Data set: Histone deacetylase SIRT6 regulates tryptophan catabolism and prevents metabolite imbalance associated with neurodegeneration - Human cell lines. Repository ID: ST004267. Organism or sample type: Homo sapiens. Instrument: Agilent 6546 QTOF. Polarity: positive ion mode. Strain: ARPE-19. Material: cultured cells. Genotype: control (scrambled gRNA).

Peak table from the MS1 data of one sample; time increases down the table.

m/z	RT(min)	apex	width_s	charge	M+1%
285.130	8.61	6.1e4	5	-	-
353.090	8.61	4.7e4	6	-	-
478.217	8.61	3.3e4	5	-	-
311.145	8.61	2.6e4	9	-	-
430.200	8.61	2.4e4	5	-	-
779.386	8.61	1.7e4	5	-	-
281.136	8.61	1.5e4	10	-	-
319.072	8.61	1.4e4	8	-	-
377.045	8.63	1.1e5	6	1	23
546.331	8.63	7.7e4	5	-	-
399.027	8.63	7.4e4	5	-	-
260.089	8.63	6.8e4	5	-	-
352.132	8.63	6.0e4	5	-	-
456.986	8.63	1.8e4	5	-	-
393.019	8.63	1.5e4	5	-	-
241.104	8.65	3.0e4	5	-	-
224.126	8.65	2.6e4	5	-	-
155.070	8.65	2.6e4	5	-	-
751.135	8.65	1.9e4	6	-	-
202.144	8.65	1.5e4	10	-	-
391.072	8.67	1.2e5	6	1	21
683.217	8.67	6.0e4	5	-	-
160.043	8.67	5.4e4	6	-	-
118.094	8.67	3.4e4	45	-	-
661.235	8.67	3.3e4	4	-	-
913.023	8.67	2.8e4	8	1	36
457.014	8.67	1.5e4	5	-	-
397.080	8.69	9.0e4	9	1	21
357.087	8.69	5.5e4	5	-	-
210.112	8.69	4.3e4	5	-	-
749.188	8.69	3.9e4	5	1	37
419.062	8.69	3.5e4	5	-	-
232.094	8.69	3.3e4	5	-	-
771.170	8.69	2.2e4	5	-	-
216.548	8.69	2.2e4	6	-	-
353.380	8.69	1.8e4	5	-	-
413.054	8.69	1.4e4	5	-	-
477.020	8.69	1.4e4	5	-	-
384.235	8.71	3.5e4	5	-	-
362.253	8.71	2.7e4	5	-	-
255.120	8.71	1.5e4	9	-	-
205.083	8.71	1.5e4	5	-	-
130.123	8.73	3.4e4	5	-	-
410.138	8.73	1.9e4	5	-	-
207.099	8.73	1.8e4	19	-	-
455.038	8.73	1.6e4	5	-	-
253.104	8.76	1.7e4	8	-	-
952.270	8.76	1.4e4	16	-	-
274.201	8.78	9.1e4	5	-	-
267.156	8.78	3.3e4	6	-	-
397.106	8.78	1.9e4	10	-	-
277.118	8.80	7.5e4	5	-	-
332.243	8.80	4.0e4	5	-	-
142.123	8.80	3.9e4	5	-	-
295.111	8.80	3.6e4	24	-	-
331.172	8.80	2.0e4	9	-	-
299.110	8.84	7.3e4	8	-	-
206.081	8.84	4.4e4	5	-	-
279.229	8.84	1.4e4	229	-	-
193.083	8.86	3.8e4	5	-	-
305.155	8.86	1.6e4	9	-	-
986.065	8.86	1.5e4	11	-	-
174.185	8.88	1.0e5	5	-	-
486.136	8.88	4.8e4	5	-	-
273.167	8.88	3.3e4	10	-	-
309.215	8.90	4.2e4	5	-	-
149.045	8.90	3.3e4	4	-	-
941.383	8.90	1.7e4	10	-	-
267.120	8.90	1.5e4	11	-	-
806.035	8.90	1.4e4	30	-	-
318.227	8.90	1.4e4	9	-	-
339.101	8.92	1.3e5	6	1	20
239.089	8.92	1.1e5	5	-	-
331.647	8.92	3.0e4	14	2	31
262.238	8.94	7.6e4	4	-	-
440.240	8.94	4.3e4	8	1	20
206.190	8.94	3.2e4	5	-	-
223.094	8.96	2.2e4	6	-	-
317.193	8.96	1.8e4	6	-	-
403.092	8.96	1.6e4	5	-	-
900.453	8.99	1.6e4	28	-	-
941.246	8.99	1.5e4	66	-	-
234.206	9.01	9.0e4	5	-	-
89.060	9.01	8.7e4	5	-	-
208.191	9.01	7.9e4	5	-	-
158.962	9.01	4.3e4	179	-	-
101.096	9.01	3.8e4	5	-	-
186.127	9.01	3.5e4	5	-	-
986.163	9.01	1.7e4	34	-	-
691.186	9.03	1.1e5	5	-	-
176.071	9.03	7.6e4	5	-	-
379.070	9.03	5.8e4	5	-	-
373.062	9.03	5.6e4	5	-	-
330.227	9.03	3.5e4	10	-	-
130.123	9.03	2.4e4	5	-	-
437.028	9.03	2.2e4	5	-	-
171.102	9.05	7.3e4	6	-	-
211.094	9.05	3.2e4	5	-	-
941.519	9.05	1.5e4	34	-	-
941.428	9.07	1.9e4	31	-	-
219.138	9.07	1.7e4	8	-	-
986.258	9.07	1.5e4	59	-	-
900.497	9.07	1.5e4	31	-	-
277.140	9.07	1.5e4	6	-	-
900.459	9.07	1.5e4	11	-	-
900.411	9.07	1.4e4	44	-	-
986.209	9.07	1.4e4	60	-	-
257.136	9.09	7.8e4	8	1	16
941.382	9.09	1.6e4	58	-	-
986.019	9.09	1.5e4	30	-	-
988.470	9.11	1.8e4	9	-	-
986.113	9.11	1.7e4	31	-	-
862.934	9.11	1.5e4	25	-	-
933.776	9.11	1.4e4	11	-	-
199.144	9.13	4.1e4	5	-	-
331.209	9.13	3.0e4	9	-	-
316.284	9.13	2.1e4	11	-	-
988.706	9.13	1.8e4	10	-	-
988.532	9.13	1.7e4	10	-	-
988.764	9.13	1.7e4	14	-	-
138.907	9.13	1.6e4	38	-	-
941.290	9.13	1.5e4	33	1	72
990.001	9.13	1.5e4	6	-	-
941.337	9.13	1.5e4	38	1	69
830.438	9.13	1.5e4	24	-	-
968.548	9.13	1.4e4	13	-	-
933.835	9.13	1.4e4	5	-	-
988.590	9.15	2.0e4	9	-	-
988.822	9.15	1.9e4	11	-	-
968.759	9.15	1.6e4	18	-	-
157.122	9.15	1.4e4	5	-	-
895.046	9.15	1.4e4	19	-	-
986.068	9.15	1.4e4	39	-	-
197.115	9.17	1.0e5	6	-	-
307.111	9.17	9.9e4	6	-	-
258.243	9.17	6.7e4	5	-	-
329.093	9.17	3.6e4	4	-	-
894.239	9.17	1.9e4	23	1	48
968.592	9.17	1.8e4	18	1	64
988.648	9.17	1.8e4	10	-	-
175.133	9.17	1.7e4	5	-	-
895.095	9.17	1.6e4	21	-	-
894.355	9.17	1.6e4	14	-	-
894.163	9.17	1.5e4	15	1	88
894.123	9.17	1.4e4	16	-	-
182.154	9.17	1.4e4	14	-	-
351.101	9.19	5.4e4	5	-	-
373.082	9.19	3.1e4	5	-	-
318.300	9.19	2.7e4	9	-	-
968.634	9.19	1.9e4	18	-	-
930.088	9.19	1.5e4	38	-	-
894.393	9.19	1.5e4	16	2	59
286.201	9.22	4.4e4	5	-	-
384.214	9.22	3.6e4	5	-	-
894.201	9.22	2.2e4	15	1	60
269.136	9.22	2.1e4	9	-	-
929.848	9.22	2.1e4	16	1	51
968.674	9.22	2.0e4	18	-	-
968.717	9.22	1.9e4	16	1	56
930.008	9.22	1.9e4	18	-	-
929.930	9.22	1.7e4	16	1	61
894.278	9.22	1.6e4	14	1	70
830.473	9.22	1.5e4	14	-	-
968.506	9.22	1.5e4	13	3	107
830.510	9.22	1.5e4	19	-	-
313.162	9.22	1.5e4	8	-	-
207.159	9.24	7.2e4	5	-	-
224.186	9.24	4.6e4	5	-	-
929.970	9.24	2.2e4	16	-	-
930.050	9.24	1.8e4	16	-	-
929.887	9.24	1.8e4	18	-	-
991.503	9.24	1.6e4	19	1	51
238.141	9.26	3.6e4	5	-	-
861.157	9.26	1.8e4	15	-	-
894.315	9.26	1.7e4	15	-	-
861.194	9.26	1.5e4	18	-	-
253.141	9.26	1.4e4	18	-	-
895.124	9.26	1.4e4	23	-	-
300.217	9.28	5.7e4	5	-	-
172.206	9.28	2.3e4	5	-	-
195.099	9.28	2.0e4	5	-	-
968.801	9.28	1.5e4	15	-	-
932.942	9.28	1.5e4	28	-	-
146.060	9.30	4.1e4	5	-	-
873.042	9.30	1.4e4	5	-	-
309.055	9.34	1.4e5	6	-	-
299.027	9.34	1.3e5	6	-	-
459.147	9.34	8.8e4	5	-	-
149.534	9.34	6.3e4	5	-	-
301.024	9.34	5.0e4	5	-	-
478.107	9.36	6.5e4	6	-	-
264.144	9.36	5.6e4	8	-	-
930.482	9.36	1.5e4	21	-	-
202.216	9.38	6.6e4	6	-	-
205.060	9.40	8.8e4	5	-	-
251.185	9.40	4.9e4	5	-	-
183.078	9.40	4.2e4	5	-	-
179.104	9.44	2.0e4	5	-	-
870.321	9.47	1.6e4	56	-	-
185.116	9.49	1.0e5	6	-	-
167.107	9.49	4.5e4	5	-	-
325.122	9.51	3.9e4	5	-	-
347.103	9.51	2.8e4	5	-	-
317.193	9.53	1.3e5	5	-	-
130.123	9.55	8.3e4	5	-	-
157.122	9.55	3.2e4	10	-	-
171.149	9.55	2.7e4	5	-	-
161.096	9.63	9.9e4	5	-	-
269.201	9.63	1.9e4	5	-	-
221.115	9.67	2.1e4	6	-	-
325.227	9.72	6.0e4	4	-	-
252.157	9.82	5.1e4	5	-	-
230.175	9.82	4.2e4	5	-	-
402.285	9.84	2.1e4	5	-	-
447.119	9.86	3.9e4	5	-	-
266.079	9.86	3.3e4	5	-	-
329.093	9.88	1.7e4	9	-	-
307.111	9.90	2.7e4	9	-	-
202.216	9.93	7.6e4	5	-	-
319.111	9.93	5.4e4	5	-	-
290.268	9.93	4.3e4	5	-	-
870.040	9.93	1.8e4	18	-	-
315.264	9.95	8.4e4	5	-	-
566.135	9.97	8.8e4	5	-	-
572.143	9.97	7.5e4	5	1	29
315.177	9.97	5.0e4	9	-	-
269.136	9.97	4.8e4	8	-	-
594.125	9.97	3.8e4	5	-	-
163.075	9.97	3.7e4	5	-	-
358.259	9.97	1.8e4	14	-	-
262.237	9.99	1.1e5	5	-	-
150.091	9.99	3.4e4	5	-	-
243.157	9.99	3.0e4	13	-	-
297.167	9.99	2.9e4	6	-	-
287.183	10.05	1.9e4	10	-	-
367.132	10.07	5.1e4	6	-	-
221.115	10.07	1.9e4	11	-	-
326.178	10.11	3.3e4	14	1	26
314.233	10.18	3.2e4	6	-	-
293.095	10.20	2.4e4	6	-	-
466.200	10.20	1.6e4	6	-	-
379.070	10.22	1.3e5	5	1	17
474.166	10.22	5.9e4	5	-	-
456.179	10.22	4.6e4	5	-	-
207.543	10.22	4.2e4	5	-	-
216.529	10.22	4.2e4	5	-	-
437.028	10.22	3.9e4	5	-	-
220.068	10.22	2.8e4	5	-	-
494.986	10.22	1.4e4	5	-	-
151.112	10.24	3.6e4	19	-	-
169.122	10.26	4.5e4	20	-	-
209.115	10.26	1.4e4	24	-	-
199.133	10.30	1.8e4	5	-	-
709.196	10.32	2.5e4	6	-	-
296.147	10.34	7.6e4	5	-	-
118.094	10.34	2.9e4	93	-	-
383.251	10.36	8.2e4	5	-	-
226.180	10.36	7.6e4	5	-	-
289.249	10.36	4.2e4	5	-	-
282.146	10.36	4.0e4	4	-	-
193.120	10.36	1.7e4	6	-	-
316.248	10.41	1.4e5	5	-	-
471.182	10.43	2.6e4	5	-	-
263.122	10.43	2.5e4	6	-	-
952.463	10.53	1.5e4	88	-	-
190.126	10.55	3.7e4	5	-	-
285.131	10.57	7.2e4	5	-	-
200.164	10.61	7.6e4	5	-	-
916.733	10.61	3.7e4	130	3	86
251.162	10.61	1.9e4	14	-	-
185.165	10.64	2.2e4	5	-	-
83.060	10.64	2.0e4	363	-	-
687.214	10.66	8.1e4	6	1	42
173.165	10.66	4.8e4	6	-	-
327.214	10.68	1.8e4	6	-	-
484.189	10.70	8.3e4	5	-	-
235.130	10.70	3.7e4	9	-	-
506.171	10.72	8.8e4	6	-	-
302.115	10.72	6.4e4	4	-	-
257.172	10.72	3.7e4	6	-	-
230.175	10.72	1.4e4	8	-	-
213.102	10.74	3.4e4	5	-	-
322.186	10.74	2.3e4	5	-	-
301.198	10.74	2.2e4	14	-	-
118.094	10.76	3.3e4	28	-	-
916.398	10.76	2.9e4	135	1	81
952.465	10.76	1.7e4	193	-	-
345.224	10.76	1.7e4	13	-	-
688.053	10.76	1.5e4	98	-	-
191.164	10.80	9.0e4	5	-	-
59.049	10.80	1.7e4	8	-	-
301.285	10.80	1.6e4	5	-	-
687.801	10.80	1.5e4	89	2	68
268.191	10.80	1.4e4	5	-	-
230.248	10.82	8.2e4	6	-	-
457.131	10.84	1.0e5	5	-	-
406.202	10.84	3.1e4	6	1	36
386.290	10.84	2.3e4	6	-	-
342.264	10.84	1.5e4	9	-	-
158.154	10.87	8.3e4	5	-	-
763.680	10.87	2.2e4	113	-	-
687.215	10.89	1.8e4	6	-	-
258.206	10.91	2.8e4	5	-	-
759.018	10.91	1.4e4	109	-	-
917.737	10.93	1.5e4	119	-	-
316.284	10.93	1.4e4	5	-	-
643.225	10.97	2.7e4	8	1	38
763.346	10.97	2.0e4	117	1	38
365.277	10.99	8.2e4	5	-	-
875.396	11.01	2.9e4	104	-	-
302.305	11.03	4.1e4	5	-	-
261.110	11.03	3.7e4	6	-	-
346.331	11.03	3.3e4	5	-	-
151.112	11.03	1.8e4	11	-	-
255.159	11.05	1.9e4	5	-	-
257.172	11.07	2.5e4	5	-	-
313.199	11.07	1.8e4	8	-	-
258.279	11.09	4.9e4	6	-	-
669.204	11.09	3.4e4	5	-	-
876.065	11.09	3.0e4	114	-	-
876.400	11.14	2.0e4	108	-	-
185.154	11.16	6.8e4	10	-	-
230.211	11.16	2.1e4	9	-	-
167.143	11.16	1.8e4	8	-	-
193.158	11.16	1.8e4	5	-	-
388.305	11.18	6.3e4	6	1	32
875.730	11.18	3.4e4	113	-	-
335.106	11.18	2.7e4	11	-	-
233.151	11.18	1.9e4	5	-	-
172.170	11.20	4.0e4	5	-	-
758.684	11.20	1.9e4	113	-	-
205.143	11.22	7.1e4	5	-	-
87.044	11.22	1.9e4	5	-	-
758.014	11.24	1.7e4	117	-	-
158.154	11.26	1.4e5	5	-	-
977.971	11.26	1.7e4	138	-	-
344.279	11.28	1.3e5	5	-	-
250.178	11.28	1.1e5	11	1	16
228.196	11.28	9.0e4	13	1	17
273.254	11.28	3.1e4	13	1	17
214.253	11.28	3.0e4	6	-	-
339.177	11.30	2.3e4	5	-	-
230.248	11.32	1.4e5	6	1	16
242.284	11.32	3.9e4	5	-	-
239.128	11.32	2.2e4	5	-	-
967.984	11.35	2.6e4	127	-	-
228.269	11.37	4.1e4	6	-	-
930.984	11.37	3.8e4	180	-	-
942.477	11.37	2.4e4	203	-	-
826.062	11.39	2.1e4	112	3	117
758.348	11.39	1.8e4	113	-	-
198.185	11.41	6.8e4	6	-	-
283.094	11.41	5.1e4	8	-	-
306.170	11.41	3.8e4	6	-	-
261.112	11.41	2.1e4	10	-	-
278.139	11.41	2.0e4	6	-	-
952.966	11.41	1.5e4	257	-	-
61.040	11.43	8.0e4	462	-	-
801.972	11.43	1.5e4	43	-	-
978.472	11.43	1.4e4	158	-	-
704.357	11.47	1.7e4	142	-	-
294.240	11.47	1.5e4	5	-	-
194.152	11.49	5.4e4	5	-	-
255.159	11.49	4.5e4	5	-	-
967.482	11.49	3.7e4	134	-	-
941.474	11.49	3.4e4	211	-	-
644.989	11.49	2.3e4	113	3	88
265.141	11.51	6.3e4	6	-	-
772.379	11.51	1.9e4	109	-	-
184.170	11.53	6.5e4	5	-	-
865.441	11.53	1.6e4	159	-	-
223.064	11.55	8.2e4	5	-	-
315.214	11.55	2.0e4	8	-	-
645.658	11.55	1.6e4	110	-	-
801.451	11.58	3.9e4	101	-	-
745.250	11.58	2.1e4	174	-	-
414.321	11.58	1.5e4	5	-	-
355.245	11.60	7.8e4	6	-	-
333.263	11.60	3.9e4	4	-	-
931.486	11.60	2.5e4	190	-	-
110.009	11.60	1.6e4	297	-	-
919.994	11.62	7.1e4	162	-	-
966.980	11.62	3.9e4	123	-	-
180.136	11.64	3.0e4	5	-	-
968.486	11.64	1.5e4	137	-	-
251.125	11.66	7.3e4	6	-	-
613.665	11.66	3.0e4	134	-	-
407.204	11.66	2.0e4	8	-	-
919.492	11.68	7.2e4	165	-	-
995.020	11.68	1.6e4	149	-	-
820.958	11.68	1.6e4	123	-	-
771.035	11.68	1.4e4	69	-	-
249.206	11.70	5.9e4	6	-	-
266.232	11.70	1.7e4	6	-	-
294.263	11.70	1.6e4	6	-	-
255.159	11.72	1.3e5	5	-	-
272.187	11.72	9.9e4	5	1	17
277.141	11.72	8.6e4	5	-	-
300.217	11.72	7.8e4	5	-	-
239.164	11.72	4.2e4	6	-	-
